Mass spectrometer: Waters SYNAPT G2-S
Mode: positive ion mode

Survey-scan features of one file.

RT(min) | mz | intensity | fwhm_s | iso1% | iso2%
10.81 | 817.674 | 3.4e2 | 28 | - | -
10.81 | 637.248 | 3.1e2 | 76 | - | -
10.81 | 163.087 | 2.2e2 | 31 | - | -
10.81 | 178.160 | 1.9e2 | 31 | - | -
10.86 | 375.214 | 2.0e3 | 235 | - | -
10.86 | 192.112 | 3.5e2 | 40 | - | -
10.86 | 175.098 | 2.9e2 | 71 | - | -
10.86 | 189.052 | 2.7e2 | 36 | - | -
10.86 | 205.109 | 2.5e2 | 48 | - | -
10.94 | 243.120 | 7.8e2 | 216 | - | -
10.94 | 802.795 | 4.6e2 | 64 | - | -
10.94 | 520.817 | 3.3e2 | 68 | - | -
10.94 | 259.152 | 3.2e2 | 100 | - | -
10.94 | 464.858 | 2.8e2 | 67 | - | -
10.94 | 402.817 | 1.7e2 | 36 | - | -
11.00 | 441.296 | 2.1e3 | 28 | 31 | -
11.00 | 638.215 | 1.8e3 | 23 | - | -
11.00 | 582.398 | 1.2e3 | 21 | - | -
11.00 | 108.081 | 5.5e2 | 39 | - | -
11.00 | 274.170 | 4.0e2 | 100 | - | -
11.00 | 684.199 | 2.9e2 | 48 | - | -
11.00 | 313.215 | 2.0e2 | 51 | - | -
11.08 | 376.217 | 4.9e2 | 183 | - | -
11.08 | 650.844 | 4.1e2 | 48 | - | -
11.08 | 403.358 | 3.2e2 | 40 | - | -
11.08 | 609.259 | 3.0e2 | 44 | - | -
11.08 | 356.192 | 2.5e2 | 36 | - | -
11.08 | 600.836 | 2.0e2 | 33 | - | -
11.14 | 818.770 | 5.3e2 | 95 | - | -
11.14 | 136.087 | 4.8e2 | 120 | - | -
11.14 | 147.092 | 4.4e2 | 215 | - | -
11.14 | 352.897 | 4.0e2 | 132 | - | -
11.14 | 259.116 | 3.5e2 | 131 | - | -
11.14 | 373.218 | 3.4e2 | 28 | - | -
11.14 | 191.118 | 2.7e2 | 80 | - | -
11.14 | 640.817 | 2.4e2 | 68 | - | -
11.14 | 245.115 | 1.9e2 | 36 | - | -
11.14 | 272.151 | 1.7e2 | 36 | - | -
11.14 | 126.077 | 1.6e2 | 33 | - | -
11.21 | 271.152 | 8.1e2 | 179 | - | -
11.21 | 331.209 | 6.2e2 | 96 | - | -
11.21 | 750.780 | 6.1e2 | 52 | - | -
11.21 | 189.116 | 4.6e2 | 24 | - | -
11.21 | 430.389 | 4.1e2 | 120 | - | -
11.21 | 255.119 | 3.5e2 | 23 | - | -
11.21 | 505.165 | 3.4e2 | 43 | - | -
11.21 | 832.691 | 3.3e2 | 43 | - | -
11.21 | 653.289 | 3.0e2 | 52 | - | -
11.21 | 366.240 | 2.6e2 | 28 | - | -
11.21 | 313.232 | 2.3e2 | 36 | - | -
11.21 | 604.783 | 2.2e2 | 48 | - | -
11.27 | 509.319 | 5.9e2 | 33 | - | -
11.27 | 245.137 | 4.7e2 | 36 | - | -
11.27 | 165.102 | 4.3e2 | 204 | - | -
11.27 | 414.267 | 3.8e2 | 44 | - | -
11.27 | 639.261 | 2.8e2 | 103 | - | -
11.27 | 329.229 | 2.5e2 | 72 | - | -
11.27 | 373.223 | 2.4e2 | 28 | - | -
11.27 | 132.080 | 2.0e2 | 39 | - | -
11.27 | 113.071 | 1.6e2 | 41 | - | -
11.33 | 109.076 | 8.6e2 | 219 | - | -
11.33 | 206.887 | 4.2e2 | 52 | - | -
11.33 | 656.794 | 3.5e2 | 144 | - | -
11.33 | 740.751 | 3.4e2 | 84 | - | -
11.33 | 414.214 | 2.8e2 | 59 | - | -
11.33 | 509.197 | 2.7e2 | 44 | - | -
11.33 | 606.786 | 2.3e2 | 39 | - | -
11.33 | 385.294 | 2.1e2 | 24 | - | -
11.41 | 373.120 | 8.1e2 | 44 | - | -
11.41 | 194.129 | 4.8e2 | 120 | - | -
11.41 | 104.071 | 3.4e2 | 80 | - | -
11.41 | 167.080 | 3.1e2 | 64 | - | -
11.41 | 425.131 | 2.9e2 | 31 | - | -
11.41 | 138.091 | 2.8e2 | 31 | - | -
11.41 | 769.324 | 2.2e2 | 71 | - | -
11.41 | 631.270 | 2.2e2 | 16 | - | -
11.41 | 395.240 | 2.1e2 | 44 | - | -
11.47 | 478.834 | 9.1e2 | 84 | - | -
11.47 | 381.109 | 6.6e2 | 204 | - | -
11.47 | 151.123 | 5.4e2 | 172 | - | -
11.47 | 239.088 | 5.1e2 | 64 | - | -
11.47 | 141.103 | 3.7e2 | 35 | - | -
11.47 | 558.094 | 3.2e2 | 69 | - | -
11.47 | 175.123 | 3.2e2 | 103 | - | -
11.47 | 533.215 | 3.2e2 | 36 | - | -
11.47 | 724.781 | 3.0e2 | 44 | - | -
11.47 | 205.146 | 2.6e2 | 31 | - | -
11.47 | 353.080 | 2.4e2 | 41 | - | -
11.47 | 286.951 | 2.4e2 | 33 | - | -
11.47 | 399.247 | 2.2e2 | 20 | - | -
11.47 | 681.274 | 2.1e2 | 23 | - | -
11.54 | 357.146 | 9.5e2 | 43 | - | -
11.54 | 389.093 | 5.4e2 | 43 | - | -
11.54 | 178.134 | 5.0e2 | 220 | - | -
11.54 | 377.212 | 3.5e2 | 48 | - | -
11.54 | 637.243 | 2.7e2 | 103 | - | -
11.54 | 391.157 | 2.5e2 | 64 | - | -
11.54 | 208.145 | 2.4e2 | 48 | - | -
11.54 | 164.105 | 2.3e2 | 36 | - | -
11.54 | 461.141 | 2.3e2 | 51 | - | -
